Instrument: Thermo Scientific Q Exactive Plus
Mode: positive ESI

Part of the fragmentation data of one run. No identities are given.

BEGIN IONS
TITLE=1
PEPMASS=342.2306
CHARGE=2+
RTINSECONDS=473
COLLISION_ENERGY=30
58.0421 100
59.0498 107
73.0290 258
80.0548 335
87.0443 135
89.0598 999
97.4228 228
97.4299 66
102.0679 172
124.0807 76
133.0857 611
155.0992 141
164.1045 72
177.1123 381
193.0498 110
199.1258 220
221.1381 244
243.1516 158
283.1747 78
296.1845 191
325.2051 193
325.7072 63
END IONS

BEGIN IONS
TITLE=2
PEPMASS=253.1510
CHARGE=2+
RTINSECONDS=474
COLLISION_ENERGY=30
50.8563 66
53.1335 79
53.9103 75
57.0706 93
62.5216 79
70.6044 87
81.0704 166
85.0286 243
95.0856 115
98.9841 999
109.1008 157
110.9189 86
122.0267 126
124.3763 77
155.6046 161
183.6348 99
239.1040 137
246.9796 92
288.9109 94
END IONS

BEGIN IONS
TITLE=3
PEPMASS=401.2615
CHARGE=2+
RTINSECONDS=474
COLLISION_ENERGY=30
73.0289 164
80.0548 141
87.0442 101
89.0598 999
102.0675 120
124.0807 64
133.0859 571
155.0990 44
177.1121 213
199.1253 102
221.1385 166
243.1515 91
384.2354 413
384.7370 144
392.7485 83
END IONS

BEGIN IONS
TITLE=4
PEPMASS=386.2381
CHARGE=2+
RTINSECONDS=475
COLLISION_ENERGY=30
59.0498 191
73.0289 186
80.0547 169
87.0442 343
89.0598 999
102.0676 153
103.0389 847
103.0753 169
124.0807 86
131.0702 69
133.0859 585
147.0652 72
155.0989 57
177.1121 220
199.1253 100
221.1385 209
229.6518 61
243.1516 111
265.1646 72
369.2120 189
369.7137 70
377.7252 143
END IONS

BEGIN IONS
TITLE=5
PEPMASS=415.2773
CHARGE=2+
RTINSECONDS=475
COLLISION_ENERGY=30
59.0498 58
73.0288 154
80.0548 47
87.0442 314
89.0598 999
90.0631 49
103.0389 205
131.0704 85
133.0858 515
147.0654 43
177.1121 163
221.1372 44
767.4587 99
784.4886 94
END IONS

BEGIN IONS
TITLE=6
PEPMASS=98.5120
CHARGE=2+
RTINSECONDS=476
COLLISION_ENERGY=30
55.0549 187
57.9353 139
58.9575 65
65.4426 67
71.0494 76
72.9377 224
79.0546 267
81.0701 999
85.2095 65
87.0040 375
88.0044 81
90.5076 57
90.9478 141
96.0092 87
97.0095 183
98.5118 72
103.7676 62
113.9637 286
115.9642 61
121.0915 59
131.9741 160
END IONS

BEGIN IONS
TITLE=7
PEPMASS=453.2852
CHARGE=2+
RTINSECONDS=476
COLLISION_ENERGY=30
67.7722 202
73.0288 130
73.0653 42
80.0546 101
87.0441 999
89.0597 713
97.4273 84
102.0676 64
113.0597 41
131.0699 100
133.0859 406
177.1118 138
199.1253 49
221.1385 68
228.6437 52
250.6579 58
251.6642 49
435.7672 207
436.2686 95
END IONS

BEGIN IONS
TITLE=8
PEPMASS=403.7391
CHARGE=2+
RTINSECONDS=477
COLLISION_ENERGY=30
67.0160 82
68.0815 116
87.0442 127
89.0597 999
90.0631 89
97.4236 72
133.0858 457
144.0768 75
166.0900 163
177.1120 175
188.1029 149
210.1160 134
232.1299 126
254.1422 92
386.2402 86
395.2267 406
395.7267 161
525.2881 152
569.3145 242
613.3392 259
614.3428 93
657.3667 205
END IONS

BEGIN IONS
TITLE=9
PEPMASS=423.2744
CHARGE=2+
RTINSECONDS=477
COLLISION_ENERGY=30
73.0288 138
80.0546 102
87.0442 204
89.0597 999
102.0677 84
124.0758 95
133.0858 425
155.0994 59
177.1120 173
180.1018 905
199.1249 96
208.0968 85
221.1388 113
229.6515 52
243.1511 69
265.1655 57
303.1702 664
384.2362 186
384.7366 71
406.2474 179
406.7509 75
414.7606 84
END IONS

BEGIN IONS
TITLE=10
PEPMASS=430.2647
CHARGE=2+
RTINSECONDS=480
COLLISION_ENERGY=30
68.1821 147
68.1860 83
73.0289 428
80.0548 78
87.0441 586
89.0597 999
97.4266 86
103.0389 472
103.0754 255
131.0702 132
133.0858 579
147.1015 104
177.1123 201
221.1386 131
239.1496 79
243.1519 74
251.6657 76
265.1635 75
404.2331 158
412.7452 110
413.2347 104
430.2653 258
END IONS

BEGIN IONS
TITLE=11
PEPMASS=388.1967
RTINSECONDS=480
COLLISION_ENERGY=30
53.0668 291
72.0811 400
89.0597 999
137.9671 278
END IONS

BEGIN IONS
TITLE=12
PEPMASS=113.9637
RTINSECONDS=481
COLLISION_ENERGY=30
50.7968 173
67.4801 178
68.3866 999
74.9640 187
97.4261 518
97.5710 175
END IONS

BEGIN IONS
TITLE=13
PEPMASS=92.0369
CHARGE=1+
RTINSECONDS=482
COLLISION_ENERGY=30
52.0189 532
68.9870 850
85.9067 220
89.0022 999
END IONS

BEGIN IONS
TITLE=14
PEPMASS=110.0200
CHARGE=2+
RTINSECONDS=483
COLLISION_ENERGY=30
63.5431 613
64.1482 461
69.5592 834
69.5623 766
74.5759 490
97.4257 999
176.1651 565
END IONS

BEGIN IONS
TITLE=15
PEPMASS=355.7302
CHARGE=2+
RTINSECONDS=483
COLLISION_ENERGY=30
58.0420 56
59.0497 301
68.0839 194
73.0289 294
80.0549 235
86.0968 94
87.0441 148
89.0598 999
97.4251 111
102.0676 172
117.0909 97
124.0812 55
132.1018 112
133.0858 503
155.0989 117
177.1124 273
197.1286 62
199.1251 227
221.1384 219
318.1951 56
339.2394 96
347.2152 54
END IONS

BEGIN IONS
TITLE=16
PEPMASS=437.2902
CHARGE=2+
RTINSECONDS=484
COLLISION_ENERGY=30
73.0289 58
73.0653 57
87.0442 426
89.0598 999
103.0389 246
131.0699 42
133.0858 460
134.0890 46
177.1121 173
221.1383 70
236.0909 75
237.0950 60
283.1753 44
811.4904 99
812.4896 46
828.5180 157
829.5151 47
END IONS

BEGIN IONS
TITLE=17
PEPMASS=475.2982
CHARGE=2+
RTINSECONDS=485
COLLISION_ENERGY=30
69.4742 46
73.0288 110
73.0654 45
86.0601 56
87.0441 999
88.0474 48
89.0597 869
90.0628 47
102.0676 64
113.0597 55
131.0703 90
133.0859 475
134.0891 49
177.1124 175
219.1220 45
221.1383 81
228.6437 84
229.6514 49
448.7753 43
457.7804 183
458.2875 120
END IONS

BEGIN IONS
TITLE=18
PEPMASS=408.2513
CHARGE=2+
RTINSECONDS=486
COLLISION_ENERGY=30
59.0498 145
73.0289 171
80.0548 130
87.0442 354
89.0598 999
90.0630 60
102.0676 143
103.0389 829
103.0753 123
124.0807 73
131.0701 66
133.0859 591
147.0653 67
155.0991 70
177.1121 220
199.1253 105
221.1385 154
243.1518 96
265.1649 58
391.2253 157
399.7386 126
400.2400 46
END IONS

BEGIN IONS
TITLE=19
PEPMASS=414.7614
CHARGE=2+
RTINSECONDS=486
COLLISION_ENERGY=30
73.0289 159
80.0547 124
87.0442 124
89.0598 999
102.0675 107
124.0807 60
133.0859 553
155.0991 61
177.1121 256
199.1252 120
221.1385 150
243.1516 72
406.2485 82
END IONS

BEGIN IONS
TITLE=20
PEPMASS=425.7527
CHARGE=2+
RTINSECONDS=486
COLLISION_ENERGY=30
67.0161 56
73.0289 54
87.0441 144
89.0598 999
90.0631 78
133.0859 504
144.0771 78
166.0900 126
177.1117 154
188.1029 152
210.1169 170
232.1288 110
408.2539 109
417.2388 236
417.7414 105
569.3129 160
613.3398 233
614.3458 62
657.3661 226
658.3705 66
701.3939 134
702.3956 76
END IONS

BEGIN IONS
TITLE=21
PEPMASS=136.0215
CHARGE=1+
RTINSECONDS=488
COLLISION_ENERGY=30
71.1542 354
75.4652 308
83.6572 329
97.4265 335
98.9605 300
136.0212 999
END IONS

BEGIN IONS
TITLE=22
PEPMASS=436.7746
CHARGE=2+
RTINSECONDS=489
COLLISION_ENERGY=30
68.1330 44
73.0288 135
80.0547 99
87.0441 211
89.0597 999
102.0675 98
103.0388 136
124.0807 54
131.0703 52
133.0858 565
155.0989 56
177.1121 246
199.1253 115
221.1383 141
243.1518 60
419.7347 51
428.2616 77
END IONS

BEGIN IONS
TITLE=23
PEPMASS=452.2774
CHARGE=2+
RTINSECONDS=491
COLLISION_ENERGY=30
68.0802 86
68.0844 108
73.0288 106
80.0548 81
87.0442 624
89.0597 999
102.0674 72
103.0389 664
103.0753 68
131.0701 130
133.0859 701
147.0653 102
177.1121 237
191.0913 74
199.1252 82
221.1384 105
426.2480 178
426.7480 103
434.7629 157
435.2567 139
435.7636 81
443.7636 82
END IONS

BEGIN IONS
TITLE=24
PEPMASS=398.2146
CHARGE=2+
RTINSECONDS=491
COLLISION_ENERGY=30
58.0420 56
59.0497 177
69.2722 143
73.0287 273
80.0544 82
87.0441 672
89.0598 626
97.4241 81
102.0175 57
102.0674 118
103.0389 999
103.0750 233
109.0573 62
129.0544 85
131.0698 120
133.0860 401
147.0648 76
177.1122 200
206.1151 92
221.1387 96
250.1414 74
277.1442 93
END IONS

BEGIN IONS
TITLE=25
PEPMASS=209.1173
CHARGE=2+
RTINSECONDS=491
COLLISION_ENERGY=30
67.0548 401
67.9923 258
81.0701 75
89.0598 59
93.0698 113
95.0491 999
97.4256 163
105.0699 73
107.0857 83
119.0851 63
121.0645 83
121.1010 411
122.1044 60
124.0759 162
135.1172 92
145.1013 159
151.0390 68
163.1117 417
181.1221 102
185.9877 90
191.1065 81
209.1171 62
END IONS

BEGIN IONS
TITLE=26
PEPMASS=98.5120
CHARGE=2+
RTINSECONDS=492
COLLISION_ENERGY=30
55.0549 111
56.9427 61
57.2935 54
57.9354 155
68.1897 277
70.0656 170
71.0498 90
72.9375 189
79.0546 414
81.0701 999
87.0041 345
88.0042 111
90.9475 71
94.4871 49
96.0089 124
98.5121 124
113.9632 271
116.9947 59
131.9740 115
154.5015 55
END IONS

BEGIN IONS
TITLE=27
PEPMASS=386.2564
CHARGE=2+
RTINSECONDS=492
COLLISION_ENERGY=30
58.0419 61
59.0497 77
73.0288 308
80.0546 177
87.0440 164
89.0597 999
90.0630 55
102.0674 191
124.0806 135
133.0858 619
146.0940 51
155.0988 88
177.1121 330
193.0496 135
199.1252 173
221.1386 224
243.1517 145
340.2087 367
340.7112 140
369.2298 386
369.7341 127
377.7434 59
END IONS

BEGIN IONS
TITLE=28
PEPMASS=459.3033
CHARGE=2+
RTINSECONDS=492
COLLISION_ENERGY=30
70.0657 54
73.0289 160
85.0286 52
87.0442 366
89.0597 846
103.0390 246
124.0751 112
131.0702 75
133.0857 459
147.0656 47
157.0607 108
177.1122 140
180.1018 999
181.1056 62
221.1383 51
290.1029 71
303.1704 802
304.1736 101
855.5127 52
872.5450 140
873.5424 48
END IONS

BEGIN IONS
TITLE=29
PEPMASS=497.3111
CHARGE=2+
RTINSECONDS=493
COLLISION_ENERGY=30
73.0287 101
73.0654 43
80.0549 82
86.0966 45
87.0441 999
89.0597 701
102.0674 60
113.0599 69
131.0700 95
133.0858 484
177.1120 151
221.1382 54
228.6446 65
229.6516 46
250.6575 73
251.6638 48
265.1650 41
269.1293 56
272.6701 56
357.1434 54
479.7933 200
480.2954 62
END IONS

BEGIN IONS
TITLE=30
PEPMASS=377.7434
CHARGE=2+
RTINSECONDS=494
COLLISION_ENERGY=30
58.0421 77
59.0496 61
68.0265 76
68.0305 264
73.0290 313
80.0548 211
87.0441 220
89.0598 999
97.4205 54
97.4262 177
102.0675 179
124.0811 82
133.0858 583
146.0939 92
149.0595 69
155.0986 110
177.1119 457
199.1254 202
221.1387 153
243.1512 136
261.0414 126
340.2092 132
END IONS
